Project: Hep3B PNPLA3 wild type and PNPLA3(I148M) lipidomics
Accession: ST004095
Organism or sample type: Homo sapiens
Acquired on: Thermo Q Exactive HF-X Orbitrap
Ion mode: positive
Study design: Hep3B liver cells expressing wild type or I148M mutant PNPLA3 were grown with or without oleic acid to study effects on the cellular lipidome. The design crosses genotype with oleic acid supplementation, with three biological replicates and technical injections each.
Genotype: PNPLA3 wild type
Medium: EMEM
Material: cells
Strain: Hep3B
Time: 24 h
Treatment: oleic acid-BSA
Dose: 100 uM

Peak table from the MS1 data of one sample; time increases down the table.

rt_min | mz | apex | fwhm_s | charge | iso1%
21.48 | 980.864 | 2.5e6 | 4 | 1 | 78
21.48 | 452.394 | 9.5e5 | 13 | - | -
21.48 | 637.623 | 8.0e5 | 13 | - | -
21.48 | 1355.234 | 6.7e5 | 7 | 1 | 111
21.48 | 285.242 | 6.2e5 | 11 | - | -
21.48 | 1064.921 | 5.5e5 | 4 | - | -
21.49 | 1291.202 | 6.1e6 | 4 | 1 | 91
21.49 | 680.636 | 7.0e5 | 6 | - | -
21.51 | 1381.249 | 5.7e6 | 5 | 1 | 115
21.51 | 989.848 | 2.8e6 | 6 | - | -
21.51 | 749.621 | 2.5e6 | 6 | 1 | 61
21.51 | 243.211 | 1.1e6 | 4 | - | -
21.51 | 571.461 | 1.0e6 | 10 | - | -
21.51 | 584.473 | 9.5e5 | 28 | - | -
21.52 | 979.809 | 7.8e6 | 6 | 1 | 72
21.52 | 950.263 | 6.7e6 | 5 | - | -
21.52 | 967.613 | 6.2e6 | 5 | - | -
21.52 | 951.254 | 4.3e6 | 5 | - | -
21.52 | 968.630 | 4.1e6 | 5 | - | -
21.52 | 1000.923 | 4.1e6 | 5 | 1 | 88
21.52 | 999.909 | 3.5e6 | 6 | - | -
21.52 | 684.611 | 2.4e6 | 56 | - | -
21.52 | 1691.465 | 1.8e6 | 5 | - | -
21.52 | 282.279 | 1.3e6 | 30 | - | -
21.52 | 639.581 | 1.2e6 | 26 | - | -
21.52 | 727.638 | 1.1e6 | 4 | - | -
21.52 | 713.655 | 1.0e6 | 16 | - | -
21.52 | 408.368 | 8.6e5 | 8 | - | -
21.54 | 1925.741 | 4.2e6 | 5 | 1 | 101
21.54 | 239.715 | 2.3e6 | 5 | - | -
21.54 | 239.722 | 2.2e6 | 5 | - | -
21.54 | 1904.690 | 2.0e6 | 5 | 1 | 181
21.54 | 239.966 | 1.8e6 | 5 | - | -
21.54 | 941.853 | 1.6e6 | 4 | - | -
21.54 | 239.973 | 1.6e6 | 6 | - | -
21.54 | 302.790 | 1.3e6 | 10 | - | -
21.54 | 703.654 | 1.1e6 | 28 | - | -
21.55 | 1659.496 | 6.7e6 | 5 | 1 | 108
21.55 | 214.404 | 3.1e6 | 4 | - | -
21.55 | 496.420 | 1.5e6 | 43 | - | -
21.55 | 556.442 | 1.1e6 | 29 | - | -
21.55 | 512.300 | 7.4e5 | 13 | - | -
21.57 | 1878.675 | 2.5e6 | 5 | - | -
21.57 | 1880.670 | 2.2e6 | 5 | - | -
21.58 | 975.913 | 3.0e6 | 7 | 1 | 38
21.58 | 233.211 | 1.7e6 | 6 | - | -
21.58 | 233.462 | 1.5e6 | 7 | - | -
21.58 | 663.639 | 1.1e6 | 24 | - | -
21.58 | 688.632 | 1.0e6 | 15 | - | -
21.58 | 452.394 | 9.2e5 | 9 | - | -
21.60 | 770.680 | 6.2e6 | 5 | 1 | 54
21.60 | 683.608 | 4.7e6 | 34 | - | -
21.60 | 665.598 | 4.4e6 | 31 | 1 | 53
21.60 | 214.407 | 2.6e6 | 11 | - | -
21.60 | 1852.651 | 2.5e6 | 5 | 1 | 161
21.60 | 717.613 | 8.7e5 | 6 | - | -
21.61 | 953.793 | 6.7e6 | 7 | 1 | 52
21.61 | 941.245 | 3.6e6 | 6 | - | -
21.61 | 924.594 | 3.2e6 | 8 | - | -
21.61 | 313.321 | 2.6e6 | 233 | - | -
21.61 | 925.583 | 2.2e6 | 6 | - | -
21.61 | 942.262 | 2.1e6 | 6 | - | -
21.61 | 658.509 | 1.5e6 | 42 | - | -
21.61 | 760.673 | 1.4e6 | 7 | - | -
21.61 | 384.326 | 1.4e6 | 21 | - | -
21.61 | 746.562 | 1.1e6 | 5 | - | -
21.63 | 956.864 | 4.6e6 | 5 | 1 | 75
21.63 | 665.655 | 3.9e6 | 35 | - | -
21.63 | 914.886 | 3.0e6 | 5 | 1 | 66
21.63 | 898.917 | 2.9e6 | 5 | - | -
21.63 | 526.431 | 1.8e6 | 227 | - | -
21.63 | 1826.639 | 1.7e6 | 5 | 1 | 139
21.63 | 899.907 | 1.7e6 | 5 | - | -
21.63 | 226.959 | 1.0e6 | 5 | - | -
21.63 | 537.535 | 8.7e5 | 24 | - | -
21.63 | 204.098 | 8.0e5 | 8 | - | -
21.64 | 927.776 | 6.4e6 | 5 | 1 | 53
21.64 | 990.851 | 1.6e6 | 5 | - | -
21.64 | 713.655 | 1.0e6 | 6 | - | -
21.64 | 234.097 | 9.1e5 | 5 | - | -
21.64 | 628.500 | 8.7e5 | 29 | - | -
21.66 | 949.895 | 2.7e6 | 5 | - | -
21.66 | 967.879 | 1.9e6 | 30 | 1 | 64
21.66 | 700.606 | 1.7e6 | 38 | - | -
21.66 | 1800.617 | 1.7e6 | 4 | - | -
21.66 | 747.662 | 1.0e6 | 5 | - | -
21.66 | 1079.946 | 8.6e5 | 6 | - | -
21.66 | 565.566 | 8.3e5 | 6 | - | -
21.66 | 732.548 | 6.4e5 | 4 | - | -
21.66 | 403.232 | 5.7e5 | 6 | - | -
21.67 | 1770.651 | 7.2e6 | 4 | - | -
21.67 | 901.763 | 3.6e6 | 4 | - | -
21.67 | 937.864 | 2.5e6 | 4 | - | -
21.67 | 1022.908 | 1.7e6 | 4 | - | -
21.67 | 877.805 | 1.2e6 | 10 | - | -
21.67 | 760.582 | 1.0e6 | 7 | - | -
21.67 | 408.368 | 7.2e5 | 6 | - | -
21.67 | 546.284 | 6.8e5 | 6 | - | -
21.67 | 512.301 | 6.0e5 | 4 | - | -
21.69 | 551.503 | 1.9e6 | 4 | - | -
